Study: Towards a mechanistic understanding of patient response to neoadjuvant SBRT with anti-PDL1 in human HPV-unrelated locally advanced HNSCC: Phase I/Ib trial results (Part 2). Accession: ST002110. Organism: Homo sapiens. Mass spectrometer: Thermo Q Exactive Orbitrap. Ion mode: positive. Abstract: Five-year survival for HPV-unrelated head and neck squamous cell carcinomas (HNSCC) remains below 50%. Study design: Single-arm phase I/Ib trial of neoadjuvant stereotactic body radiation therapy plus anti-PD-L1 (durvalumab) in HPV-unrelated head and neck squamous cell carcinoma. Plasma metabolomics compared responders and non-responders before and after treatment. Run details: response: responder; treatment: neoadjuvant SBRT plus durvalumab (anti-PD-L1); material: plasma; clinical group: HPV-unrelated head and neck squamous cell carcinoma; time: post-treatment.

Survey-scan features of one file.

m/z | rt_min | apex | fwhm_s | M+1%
816.587 | 3.22 | 2.8e3 | 19 | -
602.278 | 3.22 | 2.6e3 | 6 | -
770.598 | 3.22 | 1.9e3 | 12 | -
508.375 | 3.22 | 1.8e3 | 7 | -
145.127 | 3.22 | 1.5e3 | 5 | -
542.321 | 3.23 | 6.0e4 | 12 | 27
522.345 | 3.23 | 7.0e3 | 11 | -
205.017 | 3.23 | 4.0e3 | 16 | -
637.761 | 3.23 | 2.7e3 | 25 | -
70.048 | 3.23 | 1.7e3 | 9 | -
173.941 | 3.23 | 1.5e3 | 5 | -
658.740 | 3.24 | 3.8e3 | 5 | -
864.521 | 3.24 | 2.8e3 | 3 | -
138.995 | 3.24 | 2.5e3 | 16 | -
756.553 | 3.25 | 1.8e4 | 27 | 58
600.280 | 3.25 | 6.4e3 | 11 | -
754.535 | 3.25 | 5.8e3 | 7 | -
813.615 | 3.25 | 4.3e3 | 8 | -
862.508 | 3.25 | 3.6e3 | 5 | -
562.326 | 3.25 | 3.6e3 | 6 | -
790.622 | 3.25 | 3.4e3 | 7 | -
628.194 | 3.25 | 3.2e3 | 3 | -
741.528 | 3.25 | 3.0e3 | 12 | 54
746.568 | 3.25 | 2.8e3 | 10 | -
548.359 | 3.25 | 2.7e3 | 12 | -
151.123 | 3.25 | 2.4e3 | 18 | -
731.604 | 3.25 | 2.4e3 | 4 | -
133.063 | 3.25 | 2.4e3 | 12 | -
137.107 | 3.25 | 2.1e3 | 6 | -
818.565 | 3.25 | 2.0e3 | 8 | -
674.834 | 3.25 | 1.9e3 | 4 | -
135.117 | 3.25 | 1.9e3 | 6 | -
195.157 | 3.25 | 1.8e3 | 9 | -
179.093 | 3.26 | 2.3e4 | 3 | -
160.074 | 3.26 | 5.6e3 | 3 | -
81.045 | 3.27 | 1.7e5 | 2 | -
140.082 | 3.27 | 9.4e4 | 2 | -
99.055 | 3.27 | 6.2e4 | 2 | -
100.063 | 3.27 | 5.4e4 | 3 | -
163.098 | 3.27 | 3.2e4 | 8 | -
98.071 | 3.27 | 2.6e4 | 3 | -
122.071 | 3.27 | 2.4e4 | 11 | -
71.060 | 3.27 | 2.0e4 | 3 | -
138.066 | 3.27 | 1.7e4 | 9 | -
124.050 | 3.27 | 1.4e4 | 8 | -
149.082 | 3.27 | 1.0e4 | 4 | -
108.056 | 3.27 | 9.0e3 | 3 | -
120.055 | 3.27 | 7.5e3 | 5 | -
465.318 | 3.27 | 6.0e3 | 3 | -
76.039 | 3.27 | 5.6e3 | 2 | -
165.077 | 3.27 | 4.2e3 | 8 | -
150.066 | 3.27 | 4.0e3 | 11 | -
123.055 | 3.27 | 3.6e3 | 6 | -
113.107 | 3.27 | 1.5e3 | 6 | -
126.102 | 3.27 | 1.3e3 | 4 | -
136.087 | 3.27 | 2.1e4 | 6 | -
148.087 | 3.27 | 7.7e3 | 4 | -
175.098 | 3.27 | 7.4e3 | 6 | -
177.077 | 3.27 | 3.8e3 | 7 | -
796.617 | 3.27 | 2.6e3 | 9 | -
798.536 | 3.27 | 2.5e3 | 5 | -
443.334 | 3.27 | 2.2e3 | 9 | -
394.352 | 3.27 | 1.9e3 | 6 | -
838.625 | 3.27 | 1.9e3 | 8 | -
299.110 | 3.27 | 1.7e3 | 12 | -
144.138 | 3.27 | 1.6e3 | 5 | -
185.007 | 3.27 | 1.6e3 | 8 | -
184.017 | 3.27 | 1.6e3 | 6 | -
172.956 | 3.29 | 4.3e3 | 16 | -
806.059 | 3.29 | 2.4e3 | 4 | -
110.522 | 3.29 | 2.2e3 | 6 | -
109.022 | 3.29 | 1.8e3 | 9 | -
80.948 | 3.30 | 1.6e5 | 13 | -
82.945 | 3.30 | 4.6e4 | 14 | -
121.974 | 3.30 | 4.6e4 | 14 | -
171.149 | 3.30 | 2.8e4 | 65 | -
123.971 | 3.30 | 1.8e4 | 14 | -
102.074 | 3.30 | 1.7e4 | 48 | -
701.558 | 3.30 | 1.6e4 | 29 | -
107.967 | 3.30 | 9.4e3 | 9 | -
138.906 | 3.30 | 9.0e3 | 13 | -
134.071 | 3.30 | 8.6e3 | 8 | -
429.372 | 3.30 | 7.4e3 | 4 | -
769.557 | 3.30 | 6.0e3 | 14 | -
147.066 | 3.30 | 5.7e3 | 6 | -
140.904 | 3.30 | 5.3e3 | 8 | -
213.983 | 3.30 | 5.2e3 | 16 | -
188.093 | 3.30 | 5.1e3 | 8 | -
108.081 | 3.30 | 4.8e3 | 10 | -
216.923 | 3.30 | 4.8e3 | 11 | -
723.541 | 3.30 | 4.7e3 | 11 | -
179.933 | 3.30 | 4.6e3 | 7 | -
148.993 | 3.30 | 4.5e3 | 28 | -
98.919 | 3.30 | 4.3e3 | 4 | -
150.103 | 3.30 | 3.8e3 | 11 | -
174.077 | 3.30 | 3.5e3 | 6 | -
163.001 | 3.30 | 3.4e3 | 18 | -
181.930 | 3.30 | 3.4e3 | 15 | -
727.564 | 3.30 | 3.2e3 | 11 | -
745.556 | 3.30 | 3.1e3 | 14 | -
796.076 | 3.30 | 3.0e3 | 7 | -
752.555 | 3.30 | 2.9e3 | 8 | 134
783.515 | 3.30 | 2.8e3 | 23 | -
191.092 | 3.30 | 2.8e3 | 8 | -
730.593 | 3.30 | 2.7e3 | 10 | -
151.098 | 3.30 | 2.7e3 | 4 | -
106.001 | 3.30 | 2.5e3 | 18 | -
198.862 | 3.30 | 2.5e3 | 13 | -
865.526 | 3.30 | 2.4e3 | 10 | -
206.894 | 3.30 | 2.4e3 | 9 | -
268.263 | 3.30 | 2.4e3 | 15 | -
158.986 | 3.30 | 2.2e3 | 4 | -
225.138 | 3.30 | 2.2e3 | 15 | -
135.003 | 3.30 | 2.1e3 | 6 | -
811.664 | 3.30 | 2.0e3 | 5 | -
120.102 | 3.30 | 1.8e3 | 4 | -
237.020 | 3.30 | 1.7e3 | 4 | -
273.167 | 3.30 | 1.6e3 | 5 | -
858.596 | 3.30 | 1.6e3 | 3 | -
123.100 | 3.30 | 1.6e3 | 4 | -
190.109 | 3.30 | 1.5e3 | 6 | -
70.048 | 3.30 | 1.5e3 | 2 | -
208.891 | 3.30 | 1.3e3 | 5 | -
778.535 | 3.31 | 6.0e3 | 14 | -
231.928 | 3.31 | 4.0e3 | 7 | -
119.090 | 3.31 | 3.5e3 | 16 | -
148.935 | 3.31 | 3.3e3 | 13 | -
848.540 | 3.31 | 2.7e3 | 3 | -
791.574 | 3.31 | 2.3e3 | 8 | -
133.033 | 3.31 | 2.0e3 | 8 | -
734.562 | 3.31 | 1.6e3 | 4 | -
203.933 | 3.32 | 8.1e3 | 7 | -
190.902 | 3.32 | 2.9e3 | 13 | -
754.566 | 3.32 | 2.4e3 | 3 | -
149.095 | 3.32 | 2.0e3 | 5 | -
98.984 | 3.32 | 1.2e3 | 3 | -
100.063 | 3.32 | 3.0e4 | 6 | -
88.068 | 3.32 | 7.2e3 | 17 | -
768.552 | 3.32 | 6.6e3 | 9 | -
100.039 | 3.32 | 5.8e3 | 4 | -
72.044 | 3.32 | 5.8e3 | 2 | -
96.056 | 3.32 | 5.6e3 | 3 | -
109.076 | 3.32 | 4.9e3 | 6 | -
121.063 | 3.32 | 4.1e3 | 5 | -
155.118 | 3.32 | 3.8e3 | 10 | -
79.021 | 3.32 | 2.1e3 | 14 | -
99.092 | 3.32 | 2.0e3 | 3 | -
167.999 | 3.32 | 1.9e3 | 5 | -
140.082 | 3.33 | 9.1e4 | 4 | 6
179.093 | 3.33 | 4.1e4 | 3 | 9
161.082 | 3.33 | 1.6e4 | 11 | -
152.082 | 3.33 | 1.2e4 | 5 | -
120.055 | 3.33 | 8.1e3 | 4 | -
137.082 | 3.33 | 8.0e3 | 7 | -
135.079 | 3.33 | 7.6e3 | 7 | -
135.067 | 3.33 | 6.5e3 | 7 | -
218.103 | 3.33 | 5.9e3 | 7 | -
200.093 | 3.33 | 4.9e3 | 11 | -
197.103 | 3.33 | 4.8e3 | 2 | -
127.086 | 3.33 | 4.8e3 | 13 | -
174.090 | 3.33 | 4.3e3 | 5 | -
196.865 | 3.33 | 2.9e3 | 14 | -
204.831 | 3.33 | 2.6e3 | 10 | -
177.113 | 3.33 | 2.3e3 | 4 | -
112.112 | 3.33 | 2.0e3 | 4 | -
890.539 | 3.33 | 1.9e3 | 4 | -
880.478 | 3.33 | 1.6e3 | 4 | -
176.105 | 3.33 | 1.6e3 | 3 | -
79.042 | 3.33 | 1.5e3 | 9 | -
116.071 | 3.33 | 1.4e3 | 6 | -
182.985 | 3.34 | 8.6e3 | 18 | -
224.012 | 3.34 | 2.5e3 | 31 | -
227.015 | 3.34 | 2.1e3 | 3 | -
857.585 | 3.34 | 1.9e3 | 4 | -
153.090 | 3.35 | 4.1e3 | 6 | -
112.063 | 3.35 | 3.9e3 | 3 | -
81.045 | 3.36 | 1.4e5 | 4 | -
113.071 | 3.36 | 1.1e5 | 4 | 4
99.055 | 3.36 | 4.6e4 | 4 | -
95.060 | 3.36 | 3.2e4 | 4 | -
97.076 | 3.36 | 2.8e4 | 6 | -
85.040 | 3.36 | 2.6e4 | 3 | -
98.071 | 3.36 | 2.1e4 | 2 | -
71.060 | 3.36 | 1.9e4 | 4 | -
366.373 | 3.36 | 1.6e4 | 5 | 26
110.071 | 3.36 | 1.1e4 | 5 | -
139.915 | 3.36 | 8.1e3 | 7 | -
108.056 | 3.36 | 7.8e3 | 4 | -
158.964 | 3.36 | 7.8e3 | 9 | -
112.021 | 3.36 | 7.2e3 | 2 | -
162.907 | 3.36 | 7.2e3 | 7 | -
107.060 | 3.36 | 4.5e3 | 4 | -
85.076 | 3.36 | 4.5e3 | 9 | -
123.941 | 3.36 | 3.5e3 | 5 | -
87.055 | 3.36 | 3.5e3 | 24 | -
159.076 | 3.36 | 3.3e3 | 4 | -
227.154 | 3.36 | 3.2e3 | 14 | -
91.006 | 3.36 | 3.0e3 | 12 | -
112.087 | 3.36 | 3.0e3 | 8 | -
139.087 | 3.36 | 2.6e3 | 14 | -
141.066 | 3.36 | 2.5e3 | 3 | -
164.101 | 3.36 | 2.2e3 | 5 | -
222.052 | 3.36 | 2.0e3 | 7 | -
136.050 | 3.36 | 2.0e3 | 8 | -
115.123 | 3.36 | 1.9e3 | 5 | -
228.232 | 3.36 | 1.9e3 | 8 | -
139.050 | 3.36 | 1.6e3 | 5 | -
178.949 | 3.36 | 1.6e3 | 4 | -
89.507 | 3.36 | 1.3e3 | 4 | -
104.107 | 3.37 | 2.5e4 | 2 | -
90.072 | 3.37 | 4.4e3 | 10 | -
274.216 | 3.37 | 4.1e3 | 3 | -
226.951 | 3.37 | 3.2e3 | 17 | -
103.095 | 3.37 | 2.9e3 | 19 | -
145.030 | 3.37 | 2.2e3 | 6 | -
140.107 | 3.37 | 1.7e3 | 5 | -
766.537 | 3.38 | 3.0e3 | 10 | -
112.519 | 3.38 | 2.8e3 | 4 | -
829.554 | 3.38 | 1.9e3 | 6 | -
173.941 | 3.38 | 1.9e3 | 11 | -
120.102 | 3.38 | 1.5e3 | 3 | -
284.294 | 3.38 | 2.5e4 | 3 | 24
160.074 | 3.38 | 5.6e3 | 6 | -
125.084 | 3.38 | 3.0e3 | 5 | -
822.538 | 3.38 | 2.1e3 | 5 | -
121.039 | 3.38 | 1.6e3 | 6 | -
183.020 | 3.38 | 1.6e3 | 4 | -
103.955 | 3.39 | 2.8e5 | 33 | 2
102.091 | 3.39 | 4.4e4 | 58 | -
239.118 | 3.39 | 3.9e4 | 50 | -
171.100 | 3.39 | 2.8e4 | 52 | -
136.022 | 3.39 | 2.6e4 | 25 | 9
100.076 | 3.39 | 2.2e4 | 32 | -
110.020 | 3.39 | 1.9e4 | 34 | -
84.044 | 3.39 | 1.6e4 | 14 | -
213.146 | 3.39 | 1.1e4 | 45 | -
94.065 | 3.39 | 5.2e3 | 11 | -
200.070 | 3.39 | 5.2e3 | 7 | -
129.958 | 3.39 | 4.1e3 | 7 | -
779.539 | 3.39 | 3.9e3 | 15 | -
840.510 | 3.39 | 3.9e3 | 6 | -
788.556 | 3.39 | 3.5e3 | 14 | -
112.021 | 3.39 | 3.4e3 | 3 | -
130.533 | 3.39 | 3.4e3 | 25 | -
148.987 | 3.39 | 3.1e3 | 20 | -
199.180 | 3.39 | 3.1e3 | 45 | -
231.251 | 3.39 | 3.0e3 | 14 | -
272.258 | 3.39 | 2.8e3 | 5 | -
299.110 | 3.39 | 2.6e3 | 7 | -
252.174 | 3.39 | 2.4e3 | 19 | -
296.295 | 3.39 | 2.3e3 | 5 | -
145.127 | 3.39 | 2.2e3 | 12 | -
73.076 | 3.39 | 2.0e3 | 6 | -
526.429 | 3.39 | 1.9e3 | 4 | -
369.428 | 3.39 | 1.6e3 | 3 | -
138.091 | 3.39 | 1.5e3 | 8 | -
310.310 | 3.40 | 2.1e5 | 3 | 18
226.180 | 3.40 | 7.0e3 | 6 | -
122.924 | 3.40 | 6.2e3 | 10 | -
225.196 | 3.40 | 4.7e3 | 6 | -
112.896 | 3.40 | 3.0e3 | 4 | -
93.057 | 3.40 | 2.1e3 | 21 | -
298.347 | 3.40 | 1.8e3 | 4 | -
155.154 | 3.41 | 2.9e3 | 31 | -
107.070 | 3.41 | 2.5e3 | 19 | -
226.035 | 3.41 | 2.3e3 | 7 | -
110.522 | 3.41 | 1.9e3 | 12 | -
144.942 | 3.41 | 1.9e3 | 6 | -
144.931 | 3.41 | 1.8e3 | 7 | -
364.357 | 3.41 | 1.6e3 | 4 | -
136.087 | 3.42 | 1.7e4 | 3 | -
112.519 | 3.42 | 2.2e3 | 5 | -
199.015 | 3.42 | 2.1e3 | 11 | -
185.988 | 3.42 | 1.9e3 | 4 | -
106.957 | 3.43 | 2.7e3 | 14 | -
81.045 | 3.44 | 6.9e4 | 2 | -
99.055 | 3.44 | 2.3e4 | 2 | -
98.071 | 3.44 | 1.2e4 | 2 | -
368.425 | 3.44 | 6.1e3 | 9 | -
601.485 | 3.44 | 5.8e3 | 10 | -
158.154 | 3.44 | 5.2e3 | 19 | -
550.628 | 3.44 | 3.9e3 | 6 | -
770.599 | 3.44 | 3.2e3 | 18 | -
468.420 | 3.44 | 2.9e3 | 6 | -
91.505 | 3.44 | 2.4e3 | 6 | -
813.616 | 3.44 | 2.2e3 | 6 | -
195.123 | 3.44 | 2.0e3 | 7 | -
369.351 | 3.44 | 3.2e4 | 6 | 30
114.091 | 3.44 | 1.5e4 | 31 | -
766.573 | 3.44 | 1.2e4 | 10 | -
659.834 | 3.44 | 5.5e3 | 7 | -
602.488 | 3.44 | 4.5e3 | 7 | -
333.334 | 3.44 | 3.9e3 | 4 | -
796.617 | 3.44 | 3.8e3 | 3 | -
214.180 | 3.44 | 3.1e3 | 5 | -
144.933 | 3.44 | 2.3e3 | 21 | -
252.196 | 3.44 | 2.2e3 | 11 | -
178.991 | 3.45 | 2.0e3 | 2 | -
659.266 | 3.46 | 1.2e4 | 2 | 42
638.336 | 3.47 | 4.6e4 | 2 | 40
666.368 | 3.47 | 3.0e4 | 2 | 38
724.258 | 3.47 | 2.9e4 | 3 | 37
621.310 | 3.47 | 2.9e4 | 2 | 39
643.292 | 3.47 | 2.3e4 | 2 | 42
694.399 | 3.47 | 4.6e3 | 3 | -
343.286 | 3.47 | 1.9e3 | 4 | -
214.253 | 3.48 | 2.1e3 | 7 | -
226.159 | 3.48 | 2.0e3 | 14 | -
296.294 | 3.49 | 5.3e4 | 3 | 17
152.082 | 3.49 | 7.4e3 | 3 | -
148.087 | 3.49 | 3.9e3 | 3 | -
204.831 | 3.49 | 2.7e3 | 7 | -
145.032 | 3.49 | 1.9e3 | 12 | -
336.326 | 3.49 | 4.0e5 | 3 | 24
179.093 | 3.49 | 2.4e4 | 3 | -
319.299 | 3.49 | 1.2e4 | 3 | 24
182.018 | 3.49 | 2.3e3 | 13 | -
140.082 | 3.50 | 3.7e4 | 3 | -
123.964 | 3.50 | 1.1e4 | 19 | -
795.607 | 3.50 | 4.3e3 | 8 | -
144.838 | 3.50 | 2.4e3 | 9 | -
268.263 | 3.50 | 2.4e3 | 14 | -
184.133 | 3.50 | 2.3e3 | 5 | -
81.045 | 3.51 | 7.9e4 | 2 | -
99.055 | 3.51 | 2.5e4 | 2 | -
71.060 | 3.51 | 1.0e4 | 2 | -
767.577 | 3.51 | 8.5e3 | 7 | -
100.039 | 3.51 | 5.6e3 | 3 | -
244.190 | 3.51 | 5.2e3 | 4 | -
90.507 | 3.51 | 4.7e3 | 18 | -
143.118 | 3.51 | 3.4e3 | 32 | -
155.118 | 3.51 | 3.1e3 | 2 | -
793.593 | 3.51 | 2.9e3 | 8 | -
145.023 | 3.51 | 2.1e3 | 9 | -
369.428 | 3.51 | 2.1e3 | 5 | -
438.378 | 3.51 | 2.0e3 | 6 | -
178.159 | 3.51 | 2.0e3 | 24 | -
144.941 | 3.51 | 2.0e3 | 6 | -
299.110 | 3.52 | 2.9e3 | 5 | -
180.138 | 3.52 | 1.9e3 | 4 | -
144.935 | 3.52 | 1.6e3 | 7 | -
112.519 | 3.53 | 2.0e3 | 9 | -
112.021 | 3.54 | 4.2e3 | 8 | -
226.035 | 3.54 | 2.0e3 | 5 | -
611.184 | 3.55 | 8.5e3 | 6 | -
91.505 | 3.55 | 3.1e3 | 9 | -
290.074 | 3.55 | 2.5e3 | 4 | -
224.988 | 3.55 | 2.4e3 | 10 | -
109.022 | 3.55 | 2.1e3 | 7 | -
254.190 | 3.55 | 1.9e3 | 6 | -
130.086 | 3.55 | 1.8e3 | 5 | -
99.055 | 3.56 | 2.2e4 | 2 | -
137.025 | 3.56 | 1.8e3 | 8 | -
526.430 | 3.56 | 1.5e3 | 4 | -
90.091 | 3.56 | 2.0e3 | 27 | -
79.021 | 3.56 | 2.0e3 | 11 | -
135.117 | 3.56 | 1.8e3 | 8 | -
610.184 | 3.57 | 1.6e4 | 8 | -
614.776 | 3.57 | 7.8e3 | 11 | -
724.526 | 3.57 | 4.1e3 | 11 | -
218.978 | 3.57 | 3.7e3 | 11 | -
245.099 | 3.57 | 1.5e3 | 7 | -
163.098 | 3.58 | 2.9e4 | 4 | -
161.082 | 3.58 | 2.2e4 | 3 | -
136.087 | 3.58 | 1.8e4 | 4 | -
216.981 | 3.58 | 1.1e4 | 12 | -
862.624 | 3.58 | 1.0e4 | 5 | 48
152.082 | 3.58 | 1.0e4 | 3 | -
134.071 | 3.58 | 9.1e3 | 3 | -
175.098 | 3.58 | 8.7e3 | 3 | -
111.522 | 3.58 | 8.3e3 | 2 | -
240.121 | 3.58 | 7.3e3 | 29 | -
612.182 | 3.58 | 7.0e3 | 8 | 38
135.067 | 3.58 | 6.7e3 | 3 | -
200.093 | 3.58 | 6.1e3 | 3 | -
769.558 | 3.58 | 5.9e3 | 14 | -
543.325 | 3.58 | 4.5e3 | 5 | -
167.093 | 3.58 | 4.4e3 | 8 | -
150.103 | 3.58 | 4.1e3 | 7 | -
132.055 | 3.58 | 3.8e3 | 8 | -
673.813 | 3.58 | 3.7e3 | 6 | -
751.545 | 3.58 | 3.5e3 | 7 | -
230.140 | 3.58 | 3.2e3 | 8 | -
172.152 | 3.58 | 3.1e3 | 20 | -
197.103 | 3.58 | 3.0e3 | 10 | -
754.060 | 3.58 | 2.7e3 | 3 | -
730.593 | 3.58 | 2.4e3 | 8 | -
272.258 | 3.58 | 2.2e3 | 5 | -
120.102 | 3.58 | 2.0e3 | 9 | -
797.587 | 3.58 | 2.0e3 | 4 | -
408.248 | 3.58 | 1.7e3 | 5 | -
407.747 | 3.58 | 1.6e3 | 4 | -
797.622 | 3.58 | 1.6e3 | 4 | -
81.045 | 3.59 | 1.7e5 | 2 | -
140.082 | 3.59 | 9.6e4 | 2 | -
99.055 | 3.59 | 5.7e4 | 2 | -
100.063 | 3.59 | 4.1e4 | 4 | -
179.093 | 3.59 | 4.1e4 | 2 | -
85.040 | 3.59 | 3.1e4 | 3 | -
71.060 | 3.59 | 1.9e4 | 3 | -
